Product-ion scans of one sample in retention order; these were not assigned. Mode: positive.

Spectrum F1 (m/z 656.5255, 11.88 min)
++++, >50%: 251.2353, 308.2597, 395.2924. +++, 15-50%: 106.0505, 140.0763, 145.0589, 151.1540, 233.2219, 234.2363, 238.2178, 260.1813, 264.2705, 265.2721, 280.2600, 281.2649, 282.2408, 293.3381, 297.2416, 309.2628, 326.2715, 342.3100, 396.2947, 413.2970, 415.3041, 536.5725. ++, 4-15%: 137.1253, 164.0072, 187.0709, 249.2536, 279.0772, 283.2563, 307.3303, 451.3981, 502.4926, 601.5142, 637.5229.

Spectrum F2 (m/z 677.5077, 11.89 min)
++++, >50%: 677.5071. +++, 15-50%: 264.2703, 674.5391. ++, 4-15%: 98.0897, 109.1107, 124.0887, 141.1041, 143.0830, 184.0732, 193.1252, 252.2666, 264.3116, 282.2774, 289.1828, 292.2981, 293.3029, 297.2291, 308.2584, 325.2776, 330.3558, 379.7681, 424.3523, 435.2714, 474.4492, 538.5173, 591.4766, 607.4272, 615.5421, 615.5624, 642.6205, 659.5033, 674.5908, 674.6606, 675.5103, 675.5969, 675.6763.

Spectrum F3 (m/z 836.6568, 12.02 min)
++++, >50%: 184.0753, 836.6585. +++, 15-50%: 185.0750, 202.1008, 265.1243, 283.2624, 536.5778, 603.7328. ++, 4-15%: 87.0518, 99.0532, 101.0734, 124.9983, 132.9451, 141.1660, 165.1146, 186.0797, 208.0008, 223.1583, 227.1971, 249.1346, 255.1792, 263.2407, 308.3362, 383.2910, 416.1671, 521.4703, 556.3368, 564.2803, 578.5446, 583.5518, 654.6274, 654.6813, 706.5939, 721.5037, 832.7053, 834.5195.

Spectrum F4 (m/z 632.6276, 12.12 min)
++++, >50%: 264.2674. +++, 15-50%: 173.1271, 239.2560, 252.2642, 254.2486, 268.3002, 292.3042, 325.3221, 337.3178, 522.5598, 589.5603, 629.5143. ++, 4-15%: 85.0984, 99.0785, 124.0830, 130.1539, 152.0645, 165.1088, 209.1947, 247.2358, 265.2706, 286.1819, 286.3097, 305.1042, 309.2710, 310.3802, 360.2044, 448.4636, 518.4448, 522.6003, 536.6427, 557.5410, 564.5329, 571.4590, 587.6139, 613.5995.

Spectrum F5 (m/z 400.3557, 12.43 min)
++++, >50%: 400.3571. ++, 4-15%: 83.8688, 86.0989, 95.0541, 98.9836, 107.0648, 109.0962, 111.0775, 142.0573, 151.1150, 153.1230, 172.1393, 189.1349, 211.1516, 217.1936, 232.1609, 244.1638, 254.7974, 270.2783, 274.2305, 296.2942, 297.2976, 301.1521, 310.1318, 311.3407, 319.1652, 337.3108, 368.3310, 379.3110, 381.3230, 383.2274, 384.3372, 385.3199, 385.3514, 397.1542, 398.3475.

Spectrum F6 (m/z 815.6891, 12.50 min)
++++, >50%: 184.0721. +++, 15-50%: 264.2665. ++, 4-15%: 91.9571, 116.0163, 162.9467, 207.9986, 210.7694, 239.1566, 265.2713, 276.0591, 282.2745, 331.3447, 403.3640, 474.9838, 480.5060, 604.5910, 606.6567, 616.5971, 617.5948, 618.6124, 624.3707, 634.6078, 636.6108, 636.6555, 638.6218, 675.5035, 675.6238, 676.6250, 737.4479, 796.6602, 798.6938, 811.6030, 812.6020, 813.6188. +, <4%: 161.1930, 331.3122.

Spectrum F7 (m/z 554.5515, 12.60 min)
++++, >50%: 254.2843, 270.2790, 311.2954, 508.5402, 554.5551. +++, 15-50%: 120.0792, 129.1332, 133.1073, 202.1395, 203.1837, 212.2372, 226.2533, 256.2621, 257.2304, 264.2677, 268.2792, 282.3153, 298.3076, 305.0799, 312.3004, 339.2739, 387.3709, 480.5016, 483.5384, 492.5443, 509.5535, 513.5632, 551.6346, 552.6319. ++, 4-15%: 132.8483, 181.1588, 254.2496, 267.1272, 271.3282, 272.2829, 425.3229.

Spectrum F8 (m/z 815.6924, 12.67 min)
++++, >50%: 184.0739. ++, 4-15%: 62.0036, 157.1234, 185.0755, 207.1267, 224.1024, 253.2759, 264.2663, 265.2718, 266.2877, 311.1752, 319.3244, 370.3691, 480.5031, 573.3273, 616.6115, 618.6038, 665.1918, 673.6155, 797.6535, 813.6183. +, <4%: 106.9761, 109.0980, 125.0046, 132.1045, 171.1162, 175.0993, 208.0041, 216.1282, 289.2126, 308.2716, 337.3065, 353.2957, 604.5916, 753.5313, 761.6232.

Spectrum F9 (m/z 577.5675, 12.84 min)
++++, >50%: 536.5737. +++, 15-50%: 537.5774. ++, 4-15%: 95.0500, 101.1128, 111.1192, 117.0229, 124.0872, 130.1605, 172.1656, 205.1004, 217.9466, 218.9985, 240.2713, 252.2678, 254.2798, 255.2995, 264.2204, 268.2910, 284.2940, 296.2866, 297.2968, 305.1661, 309.3334, 320.2271, 365.1401, 390.8206, 459.4743, 480.5347, 492.5481, 494.5606, 521.5988, 533.3717, 535.3945, 538.5799, 558.5496, 577.5693.

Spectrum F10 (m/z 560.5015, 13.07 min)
++++, >50%: 560.5015. +, <4%: 97.0981, 99.0786, 101.0711, 124.0872, 126.1376, 137.1279, 166.0939, 205.1010, 208.1240, 238.1016, 246.1746, 258.2966, 264.2796, 268.2952, 273.1225, 282.3148, 283.2741, 311.2848, 333.2090, 347.3365, 350.3214, 398.2288, 457.0588, 466.3400, 489.1398, 504.2327, 519.4643, 541.4894, 557.3775, 557.4561, 557.5832, 558.4527, 558.5605.

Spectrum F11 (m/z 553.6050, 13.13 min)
++++, >50%: 508.5454, 509.5487. +++, 15-50%: 270.2775, 282.3123, 311.2939, 550.6279, 551.6368. ++, 4-15%: 109.1027, 124.0877, 135.1196, 151.1006, 165.0530, 173.1144, 234.2619, 254.2492, 264.2668, 271.0211, 271.2866, 276.2327, 284.2924, 285.2921, 305.1188, 312.2934, 333.1401, 371.2252, 376.6566, 454.4028, 457.2335, 471.3678, 491.5304, 500.5041, 503.0778, 510.5484, 513.5648, 536.2573, 551.3546.

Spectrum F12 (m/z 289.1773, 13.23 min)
++++, >50%: 124.0873. +++, 15-50%: 125.0927, 148.0874, 166.0995. ++, 4-15%: 88.0742, 104.0483, 120.0836, 123.0798, 125.0691, 126.9985, 132.0454, 142.9376, 147.0796, 149.0777, 149.9785, 159.1159, 165.1137, 166.1220, 175.1128, 179.0861, 184.8862, 188.0921, 189.1152, 190.0902, 191.1496, 201.0812, 201.1319, 205.1265, 206.1397, 211.2325, 231.1248, 232.1245, 244.1824, 245.1681, 262.1894, 287.2255.

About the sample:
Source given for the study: Pseudomonas aeruginosa group
Instrument: maXis
Study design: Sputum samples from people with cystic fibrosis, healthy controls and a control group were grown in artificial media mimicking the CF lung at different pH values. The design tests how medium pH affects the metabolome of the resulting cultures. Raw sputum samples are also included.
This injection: setting: pH 7; health: cystic fibrosis; material: sputum culture in artificial CF medium
Data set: WinCF pH Experiments
Tags: cystic fibrosis
